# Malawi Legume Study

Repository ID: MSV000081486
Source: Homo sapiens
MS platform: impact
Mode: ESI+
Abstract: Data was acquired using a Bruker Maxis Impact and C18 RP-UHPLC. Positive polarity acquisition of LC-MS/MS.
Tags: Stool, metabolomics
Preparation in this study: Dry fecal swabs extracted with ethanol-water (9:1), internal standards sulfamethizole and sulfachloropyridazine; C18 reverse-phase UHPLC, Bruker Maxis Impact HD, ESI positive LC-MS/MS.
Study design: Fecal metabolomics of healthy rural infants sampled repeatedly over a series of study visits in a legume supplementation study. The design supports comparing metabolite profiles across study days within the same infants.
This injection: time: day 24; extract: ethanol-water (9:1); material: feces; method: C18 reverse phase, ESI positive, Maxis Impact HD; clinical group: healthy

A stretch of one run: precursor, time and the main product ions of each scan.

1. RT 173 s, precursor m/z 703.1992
703.208 : 0.33;
654.701 : 0.07;
645.013 : 0.11;
644.009 : 1.00;
557.034 : 0.07;
461.936 : 0.09;
352.091 : 0.08;
341.149 : 0.07;
334.096 : 0.09;
316.085 : 0.09;
190.051 : 0.09;
163.059 : 0.13;
162.056 : 0.35;
155.091 : 0.08

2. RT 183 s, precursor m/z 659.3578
659.356 : 1.00;
640.999 : 0.15;
494.287 : 0.15;
361.938 : 0.12;
333.145 : 0.13;
329.675 : 0.14;
250.130 : 0.13;
246.105 : 0.15;
244.107 : 0.13;
229.156 : 0.89;
228.098 : 0.42;
226.148 : 0.22;
199.070 : 0.15;
147.075 : 0.22

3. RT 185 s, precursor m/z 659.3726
650.345 : 0.52;
610.361 : 0.32;
484.313 : 0.30;
376.220 : 0.44;
333.136 : 0.41;
325.225 : 0.39;
268.129 : 0.53;
229.157 : 0.91;
228.101 : 1.00;
226.158 : 0.60;
183.155 : 0.34;
171.113 : 0.41;
157.062 : 0.55;
147.078 : 0.36

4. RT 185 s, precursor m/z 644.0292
641.485 : 0.65;
523.773 : 0.77;
498.849 : 0.65;
465.882 : 0.70;
457.180 : 0.67;
389.470 : 0.84;
376.685 : 0.65;
364.990 : 0.74;
364.958 : 1.00;
332.182 : 0.63;
320.837 : 0.74;
249.124 : 0.65;
191.029 : 0.91;
187.081 : 0.70

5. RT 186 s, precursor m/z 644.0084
644.015 : 1.00;
642.300 : 0.09;
641.002 : 0.12;
622.554 : 0.09;
527.533 : 0.10;
466.145 : 0.10;
457.004 : 0.09;
389.960 : 0.09;
363.102 : 0.10;
272.892 : 0.10;
268.059 : 0.10;
265.107 : 0.09;
233.014 : 0.10;
124.111 : 0.10

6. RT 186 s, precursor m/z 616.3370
558.024 : 0.60;
540.007 : 1.00;
493.298 : 0.49;
477.999 : 0.60;
475.990 : 0.45;
413.979 : 0.51;
393.968 : 0.54;
331.955 : 0.45;
289.939 : 0.82;
288.932 : 0.47;
274.931 : 0.61;
269.938 : 0.64;
245.938 : 0.93;
243.941 : 0.78

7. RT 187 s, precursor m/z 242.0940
242.096 : 1.00;
237.138 : 0.08;
229.079 : 0.14;
228.034 : 0.08;
225.140 : 0.09;
209.078 : 0.08;
206.032 : 0.13;
194.987 : 0.11;
187.074 : 0.10;
178.087 : 0.10;
139.016 : 0.10;
137.061 : 0.38;
112.088 : 0.10;
97.101 : 0.09

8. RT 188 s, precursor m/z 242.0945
242.095 : 1.00;
222.083 : 0.11;
218.033 : 0.09;
208.056 : 0.10;
207.061 : 0.09;
206.926 : 0.09;
198.076 : 0.09;
197.016 : 0.18;
194.050 : 0.08;
175.056 : 0.08;
165.039 : 0.09;
141.040 : 0.08;
137.058 : 0.13;
131.001 : 0.10

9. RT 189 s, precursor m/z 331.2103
331.207 : 1.00;
329.185 : 0.06;
324.139 : 0.07;
299.174 : 0.07;
290.116 : 0.09;
273.112 : 0.10;
247.135 : 0.07;
200.898 : 0.07;
191.007 : 0.08;
180.224 : 0.08;
165.091 : 0.07;
143.119 : 0.08;
95.086 : 0.08;
85.026 : 0.11

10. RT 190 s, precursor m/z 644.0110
644.007 : 1.00;
627.331 : 0.13;
602.019 : 0.11;
587.899 : 0.14;
522.602 : 0.11;
508.940 : 0.11;
468.357 : 0.10;
457.027 : 0.10;
421.137 : 0.12;
355.156 : 0.10;
340.164 : 0.11;
193.062 : 0.11;
173.130 : 0.15;
86.083 : 0.10

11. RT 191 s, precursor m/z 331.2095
331.210 : 1.00;
329.208 : 0.09;
292.930 : 0.07;
289.041 : 0.10;
244.089 : 0.07;
208.096 : 0.09;
165.067 : 0.07;
162.102 : 0.07;
151.064 : 0.07;
149.061 : 0.17;
143.122 : 0.11;
121.061 : 0.08;
113.069 : 0.07;
97.067 : 0.07

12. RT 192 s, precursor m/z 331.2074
331.211 : 1.00;
321.662 : 0.08;
312.678 : 0.09;
301.059 : 0.08;
296.252 : 0.09;
294.044 : 0.08;
291.041 : 0.08;
245.069 : 0.07;
243.003 : 0.10;
240.092 : 0.07;
230.868 : 0.08;
208.131 : 0.09;
137.094 : 0.08;
120.084 : 0.07

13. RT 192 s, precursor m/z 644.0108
644.011 : 1.00;
622.523 : 0.11;
557.073 : 0.09;
498.333 : 0.12;
420.813 : 0.11;
390.090 : 0.10;
378.121 : 0.10;
377.159 : 0.09;
360.990 : 0.09;
337.105 : 0.15;
299.331 : 0.09;
254.060 : 0.09;
186.094 : 0.15;
139.041 : 0.10

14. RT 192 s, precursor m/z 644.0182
644.010 : 1.00;
602.337 : 0.09;
569.185 : 0.10;
535.053 : 0.10;
528.718 : 0.09;
528.113 : 0.10;
493.334 : 0.10;
460.096 : 0.15;
398.089 : 0.11;
396.688 : 0.09;
358.141 : 0.12;
332.897 : 0.09;
161.090 : 0.10;
159.115 : 0.09

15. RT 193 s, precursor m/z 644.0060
644.014 : 1.00;
641.368 : 0.06;
641.019 : 0.07;
633.084 : 0.06;
559.440 : 0.06;
545.132 : 0.08;
542.325 : 0.06;
525.097 : 0.10;
498.811 : 0.07;
470.570 : 0.06;
433.074 : 0.07;
303.099 : 0.06;
216.145 : 0.07;
117.074 : 0.06

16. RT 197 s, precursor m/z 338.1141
336.147 : 0.36;
333.685 : 0.36;
325.102 : 0.33;
295.150 : 0.45;
271.029 : 0.37;
228.058 : 0.33;
225.042 : 1.00;
210.196 : 0.40;
206.929 : 0.42;
201.006 : 0.62;
187.158 : 0.33;
165.139 : 0.36;
123.040 : 0.35;
93.071 : 0.33

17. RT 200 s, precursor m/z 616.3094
558.024 : 0.47;
540.009 : 0.37;
477.988 : 0.35;
415.972 : 0.29;
413.974 : 0.53;
331.954 : 0.68;
290.932 : 0.31;
289.943 : 0.30;
287.949 : 0.38;
285.949 : 0.40;
267.941 : 0.40;
247.933 : 0.72;
245.939 : 1.00;
185.947 : 0.30

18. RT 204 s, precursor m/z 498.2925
407.232 : 0.09;
385.960 : 0.09;
340.168 : 0.15;
339.166 : 1.00;
288.193 : 0.21;
271.167 : 0.22;
270.182 : 0.19;
211.104 : 0.12;
197.133 : 0.18;
183.113 : 0.35;
161.136 : 0.10;
160.133 : 0.23;
101.071 : 0.35;
84.043 : 0.20

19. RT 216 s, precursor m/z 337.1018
337.104 : 1.00;
324.144 : 0.20;
315.147 : 0.05;
313.198 : 0.05;
312.091 : 0.06;
311.132 : 0.05;
305.078 : 0.04;
303.164 : 0.04;
205.975 : 0.04;
202.017 : 0.04;
188.034 : 0.05;
186.078 : 0.05;
160.924 : 0.04;
124.080 : 0.05

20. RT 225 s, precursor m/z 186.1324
186.130 : 0.11;
183.033 : 0.08;
181.952 : 0.16;
181.126 : 0.39;
174.086 : 0.09;
163.946 : 0.11;
163.114 : 1.00;
163.005 : 0.08;
161.982 : 0.09;
145.103 : 0.19;
135.007 : 0.09;
115.979 : 0.08;
107.952 : 0.12;
91.951 : 0.09

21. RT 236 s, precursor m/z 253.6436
251.144 : 0.16;
250.134 : 0.10;
241.054 : 0.11;
233.127 : 0.28;
229.002 : 0.10;
226.944 : 0.11;
224.123 : 1.00;
215.119 : 0.10;
200.115 : 0.10;
186.130 : 0.15;
181.086 : 0.14;
174.103 : 0.12;
159.117 : 0.20;
156.024 : 0.10

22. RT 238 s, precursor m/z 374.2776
374.273 : 0.06;
356.269 : 0.40;
355.263 : 1.00;
245.154 : 0.07;
227.176 : 0.10;
227.139 : 0.05;
213.168 : 0.09;
193.126 : 0.06;
185.130 : 0.05;
183.119 : 0.06;
159.119 : 0.08;
147.120 : 0.05;
145.102 : 0.11;
135.114 : 0.06

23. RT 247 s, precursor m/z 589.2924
587.284 : 0.35;
547.204 : 0.16;
467.233 : 0.22;
466.234 : 0.35;
465.223 : 0.37;
464.221 : 0.71;
463.204 : 0.27;
462.208 : 0.18;
421.242 : 0.21;
411.217 : 0.35;
406.213 : 0.17;
346.190 : 0.38;
344.182 : 0.31;
343.170 : 1.00

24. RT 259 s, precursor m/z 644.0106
644.009 : 1.00;
641.833 : 0.08;
630.360 : 0.13;
628.399 : 0.11;
588.916 : 0.09;
543.817 : 0.10;
527.289 : 0.08;
475.758 : 0.10;
455.044 : 0.12;
426.055 : 0.10;
399.332 : 0.08;
325.046 : 0.09;
124.074 : 0.09;
98.984 : 0.08

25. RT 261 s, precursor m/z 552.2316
531.218 : 0.12;
530.214 : 0.14;
529.213 : 1.00;
512.213 : 0.10;
511.202 : 0.31;
494.194 : 0.07;
493.199 : 0.08;
444.148 : 0.08;
431.246 : 0.22;
414.238 : 0.11;
413.237 : 0.47;
395.229 : 0.19;
175.150 : 0.11;
161.134 : 0.09

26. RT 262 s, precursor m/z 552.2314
531.218 : 0.09;
530.220 : 0.19;
529.216 : 1.00;
512.210 : 0.08;
511.203 : 0.38;
494.197 : 0.11;
493.200 : 0.24;
449.257 : 0.05;
432.264 : 0.06;
431.247 : 0.18;
414.243 : 0.12;
413.235 : 0.43;
395.230 : 0.27;
349.062 : 0.07

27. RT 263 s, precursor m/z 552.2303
531.220 : 0.16;
530.222 : 0.30;
529.215 : 1.00;
512.208 : 0.13;
511.206 : 0.28;
495.192 : 0.05;
494.192 : 0.10;
493.200 : 0.25;
449.259 : 0.07;
432.241 : 0.06;
431.243 : 0.17;
414.239 : 0.18;
413.234 : 0.40;
395.228 : 0.11

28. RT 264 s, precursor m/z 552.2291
531.228 : 0.08;
530.216 : 0.26;
529.215 : 1.00;
512.196 : 0.15;
511.206 : 0.29;
493.198 : 0.20;
449.262 : 0.07;
432.243 : 0.12;
431.245 : 0.25;
414.243 : 0.15;
413.237 : 0.61;
396.229 : 0.08;
395.229 : 0.18;
161.131 : 0.07

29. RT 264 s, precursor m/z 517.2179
517.218 : 0.43;
496.272 : 0.11;
495.579 : 0.08;
448.085 : 0.09;
368.287 : 0.09;
358.162 : 0.13;
329.153 : 0.09;
277.210 : 0.07;
265.129 : 0.11;
225.100 : 0.08;
162.110 : 0.45;
160.951 : 0.16;
142.938 : 1.00;
83.084 : 0.08

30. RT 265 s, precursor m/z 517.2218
517.223 : 0.67;
509.071 : 0.08;
491.046 : 0.07;
487.557 : 0.08;
459.250 : 0.06;
435.257 : 0.07;
428.920 : 0.08;
196.941 : 0.06;
189.165 : 0.06;
162.114 : 0.33;
160.950 : 0.14;
155.108 : 0.08;
142.941 : 1.00;
121.098 : 0.07

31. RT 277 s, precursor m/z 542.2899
524.292 : 0.11;
523.303 : 0.09;
511.008 : 0.11;
483.209 : 0.11;
442.340 : 0.11;
441.341 : 0.13;
332.034 : 0.09;
303.171 : 0.11;
253.167 : 0.09;
181.102 : 0.09;
163.117 : 0.12;
162.112 : 1.00;
157.105 : 0.09;
142.938 : 0.11

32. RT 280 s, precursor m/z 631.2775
631.272 : 1.00;
508.214 : 0.12;
506.191 : 0.13;
401.149 : 0.11;
400.129 : 0.15;
366.144 : 0.12;
365.141 : 0.44;
348.130 : 0.11;
347.127 : 0.31;
329.116 : 0.12;
303.171 : 0.14;
254.071 : 0.11;
224.059 : 0.14;
223.049 : 0.18

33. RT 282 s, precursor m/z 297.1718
291.179 : 0.13;
267.156 : 0.13;
249.068 : 0.14;
246.156 : 0.14;
235.135 : 0.33;
181.109 : 0.17;
180.103 : 1.00;
167.084 : 0.15;
166.084 : 0.79;
154.075 : 0.49;
126.092 : 0.15;
125.084 : 0.37;
123.035 : 0.12;
99.987 : 0.16

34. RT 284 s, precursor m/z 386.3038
384.304 : 0.48;
351.022 : 0.62;
349.966 : 0.50;
348.268 : 0.50;
258.057 : 0.58;
243.126 : 0.78;
183.176 : 0.50;
163.110 : 0.80;
161.100 : 0.52;
157.049 : 0.45;
109.106 : 1.00;
107.051 : 0.45;
91.058 : 0.56;
83.084 : 0.47

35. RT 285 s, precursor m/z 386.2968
371.263 : 0.86;
364.013 : 0.61;
350.378 : 0.54;
327.216 : 0.53;
309.245 : 0.49;
224.158 : 0.65;
183.177 : 1.00;
181.047 : 0.53;
165.163 : 0.60;
165.091 : 0.56;
136.060 : 0.53;
120.891 : 0.61;
109.098 : 0.58;
95.091 : 0.98

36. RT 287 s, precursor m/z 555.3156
555.310 : 1.00;
553.297 : 0.21;
552.222 : 0.13;
538.117 : 0.14;
508.538 : 0.10;
497.559 : 0.10;
461.073 : 0.10;
417.462 : 0.16;
404.848 : 0.12;
399.187 : 0.09;
282.124 : 0.14;
232.019 : 0.11;
121.112 : 0.09;
85.027 : 0.11

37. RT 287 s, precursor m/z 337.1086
337.107 : 1.00;
330.105 : 0.09;
320.268 : 0.06;
316.145 : 0.07;
315.163 : 0.05;
313.214 : 0.05;
289.137 : 0.07;
282.082 : 0.06;
271.047 : 0.05;
266.964 : 0.06;
241.162 : 0.07;
214.083 : 0.05;
207.020 : 0.08;
180.098 : 0.14

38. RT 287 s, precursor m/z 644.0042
644.008 : 1.00;
641.281 : 0.08;
632.538 : 0.12;
601.805 : 0.08;
601.313 : 0.08;
581.557 : 0.09;
562.004 : 0.09;
528.280 : 0.08;
405.304 : 0.10;
370.774 : 0.08;
311.143 : 0.11;
254.977 : 0.10;
242.976 : 0.09;
158.027 : 0.08

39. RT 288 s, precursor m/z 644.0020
644.008 : 1.00;
641.009 : 0.12;
621.037 : 0.07;
619.248 : 0.07;
592.081 : 0.07;
576.032 : 0.07;
522.964 : 0.07;
516.025 : 0.07;
487.100 : 0.07;
399.049 : 0.08;
351.052 : 0.07;
319.029 : 0.07;
242.208 : 0.10;
138.101 : 0.08

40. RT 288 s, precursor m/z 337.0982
335.232 : 0.60;
331.217 : 1.00;
329.168 : 0.44;
317.016 : 0.44;
316.145 : 0.56;
306.078 : 0.42;
302.919 : 0.47;
280.227 : 0.45;
279.126 : 0.44;
180.103 : 0.40;
177.013 : 0.53;
169.018 : 0.48;
116.979 : 0.45;
85.035 : 0.44

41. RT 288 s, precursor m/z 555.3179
555.312 : 1.00;
534.999 : 0.14;
513.036 : 0.12;
475.220 : 0.11;
412.156 : 0.10;
293.154 : 0.11;
243.147 : 0.13;
235.061 : 0.10;
234.892 : 0.10;
200.909 : 0.11;
185.169 : 0.15;
153.089 : 0.09;
149.133 : 0.10;
105.067 : 0.09

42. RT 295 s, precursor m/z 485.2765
461.151 : 0.08;
431.002 : 0.07;
426.199 : 0.12;
416.283 : 0.07;
385.375 : 0.09;
349.114 : 0.07;
282.931 : 0.07;
278.155 : 0.07;
227.176 : 0.07;
211.000 : 0.07;
162.113 : 1.00;
147.037 : 0.07;
101.054 : 0.07;
85.028 : 0.07

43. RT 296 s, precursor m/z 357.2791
357.282 : 1.00;
339.264 : 0.11;
275.204 : 0.09;
257.230 : 0.08;
247.166 : 0.06;
221.155 : 0.08;
201.163 : 0.09;
175.149 : 0.06;
161.133 : 0.08;
159.112 : 0.07;
147.121 : 0.06;
135.120 : 0.08;
133.100 : 0.13;
95.088 : 0.08

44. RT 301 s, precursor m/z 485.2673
485.274 : 0.38;
472.298 : 0.07;
471.501 : 0.09;
471.024 : 0.09;
451.072 : 0.08;
449.547 : 0.07;
437.753 : 0.08;
426.193 : 0.11;
385.975 : 0.07;
352.868 : 0.08;
351.805 : 0.08;
162.113 : 1.00;
95.083 : 0.08;
93.068 : 0.08

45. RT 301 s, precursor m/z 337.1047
337.104 : 1.00;
335.228 : 0.11;
329.677 : 0.08;
320.667 : 0.07;
319.123 : 0.08;
313.188 : 0.07;
305.018 : 0.07;
270.164 : 0.10;
266.908 : 0.09;
207.125 : 0.08;
180.100 : 0.09;
99.988 : 0.08;
99.030 : 0.08;
81.035 : 0.08

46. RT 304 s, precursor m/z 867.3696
863.958 : 0.03;
863.424 : 0.03;
803.038 : 0.03;
707.064 : 0.03;
644.573 : 0.03;
499.156 : 0.03;
488.080 : 0.03;
456.160 : 0.03;
455.173 : 0.14;
454.171 : 0.23;
453.169 : 1.00;
438.204 : 0.03;
421.116 : 0.02;
250.909 : 0.03

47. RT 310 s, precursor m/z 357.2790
357.282 : 1.00;
355.263 : 0.07;
300.232 : 0.07;
268.934 : 0.07;
261.190 : 0.09;
257.229 : 0.09;
221.151 : 0.10;
215.174 : 0.08;
201.162 : 0.08;
161.132 : 0.15;
149.132 : 0.09;
121.103 : 0.11;
119.087 : 0.07;
90.975 : 0.09

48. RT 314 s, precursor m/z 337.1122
335.164 : 0.63;
324.218 : 0.85;
300.899 : 0.61;
294.981 : 0.56;
268.960 : 0.80;
226.024 : 0.61;
204.012 : 0.54;
203.072 : 0.63;
171.115 : 1.00;
160.026 : 0.71;
156.093 : 0.56;
143.995 : 0.76;
109.100 : 0.61;
81.069 : 0.66

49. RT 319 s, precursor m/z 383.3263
383.329 : 1.00;
381.241 : 0.16;
365.322 : 0.10;
323.180 : 0.09;
255.215 : 0.16;
254.218 : 0.08;
245.239 : 0.09;
205.011 : 0.09;
203.178 : 0.17;
177.162 : 0.12;
144.988 : 0.08;
140.075 : 0.08;
135.120 : 0.09;
109.108 : 0.11

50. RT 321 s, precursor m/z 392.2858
360.011 : 0.73;
333.202 : 1.00;
324.076 : 0.53;
294.928 : 0.50;
271.874 : 0.48;
229.102 : 0.55;
189.159 : 0.68;
184.066 : 0.48;
183.058 : 0.50;
161.100 : 0.50;
159.117 : 0.57;
144.101 : 0.62;
113.102 : 0.57;
83.050 : 0.50

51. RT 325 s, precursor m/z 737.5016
737.495 : 1.00;
646.889 : 0.05;
615.033 : 0.05;
605.683 : 0.06;
557.730 : 0.05;
557.580 : 0.06;
536.060 : 0.05;
526.303 : 0.05;
525.002 : 0.06;
505.050 : 0.05;
337.990 : 0.07;
227.152 : 0.08;
207.016 : 0.06;
177.125 : 0.06

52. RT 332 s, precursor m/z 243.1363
243.138 : 1.00;
241.116 : 0.05;
226.218 : 0.04;
203.023 : 0.04;
202.097 : 0.06;
201.149 : 0.05;
188.974 : 0.07;
185.080 : 0.06;
170.982 : 0.10;
167.084 : 0.06;
149.097 : 0.05;
112.987 : 0.06;
88.042 : 0.07

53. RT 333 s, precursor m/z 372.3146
372.312 : 1.00;
370.294 : 0.10;
355.273 : 0.14;
348.006 : 0.18;
338.310 : 0.09;
313.236 : 0.23;
311.187 : 0.09;
301.803 : 0.14;
269.931 : 0.09;
144.100 : 0.10;
95.080 : 0.12;
85.030 : 0.47;
82.075 : 0.10;
81.068 : 0.13

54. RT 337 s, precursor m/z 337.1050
337.106 : 1.00;
335.224 : 0.07;
328.159 : 0.06;
304.118 : 0.07;
288.922 : 0.05;
247.955 : 0.05;
219.139 : 0.05;
210.891 : 0.06;
197.983 : 0.05;
191.108 : 0.06;
181.121 : 0.07;
149.030 : 0.07;
137.132 : 0.06;
134.057 : 0.07

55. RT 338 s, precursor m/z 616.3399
616.342 : 0.61;
598.321 : 0.35;
540.013 : 0.74;
413.980 : 0.45;
393.969 : 1.00;
331.955 : 0.51;
313.277 : 0.67;
287.945 : 0.53;
269.936 : 0.47;
266.929 : 0.44;
247.938 : 0.43;
245.938 : 0.49;
212.919 : 0.65;
204.972 : 0.36

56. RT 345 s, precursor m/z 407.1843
407.186 : 1.00;
389.287 : 0.08;
385.025 : 0.08;
365.208 : 0.07;
351.031 : 0.09;
337.212 : 0.11;
316.148 : 0.07;
304.039 : 0.07;
287.954 : 0.07;
251.136 : 0.08;
236.920 : 0.10;
222.077 : 0.07;
105.029 : 0.08;
86.099 : 0.09

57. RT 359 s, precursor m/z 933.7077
637.464 : 0.10;
636.461 : 0.41;
635.457 : 0.95;
373.228 : 0.13;
357.224 : 0.03;
356.220 : 0.21;
355.216 : 1.00;
343.224 : 0.07;
338.211 : 0.07;
337.206 : 0.45;
320.202 : 0.03;
319.195 : 0.10;
261.103 : 0.09;
243.090 : 0.04

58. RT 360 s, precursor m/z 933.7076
637.463 : 0.12;
636.465 : 0.32;
635.455 : 1.00;
635.368 : 0.06;
373.222 : 0.11;
356.219 : 0.17;
355.215 : 0.88;
339.209 : 0.05;
338.210 : 0.10;
337.209 : 0.32;
319.200 : 0.06;
261.101 : 0.09;
243.094 : 0.07;
129.065 : 0.05

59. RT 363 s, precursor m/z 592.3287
567.551 : 0.08;
467.230 : 0.08;
466.242 : 0.16;
343.168 : 0.17;
304.169 : 0.12;
303.173 : 0.51;
302.159 : 0.11;
301.155 : 1.00;
300.146 : 0.12;
299.139 : 0.16;
229.139 : 0.08;
181.107 : 0.11;
180.103 : 0.30;
177.003 : 0.11

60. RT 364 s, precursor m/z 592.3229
592.318 : 0.13;
589.334 : 0.12;
466.236 : 0.20;
343.163 : 0.13;
314.276 : 0.07;
304.170 : 0.14;
303.166 : 0.26;
302.157 : 0.28;
301.156 : 1.00;
299.143 : 0.17;
241.129 : 0.07;
181.109 : 0.13;
180.102 : 0.43;
124.078 : 0.08
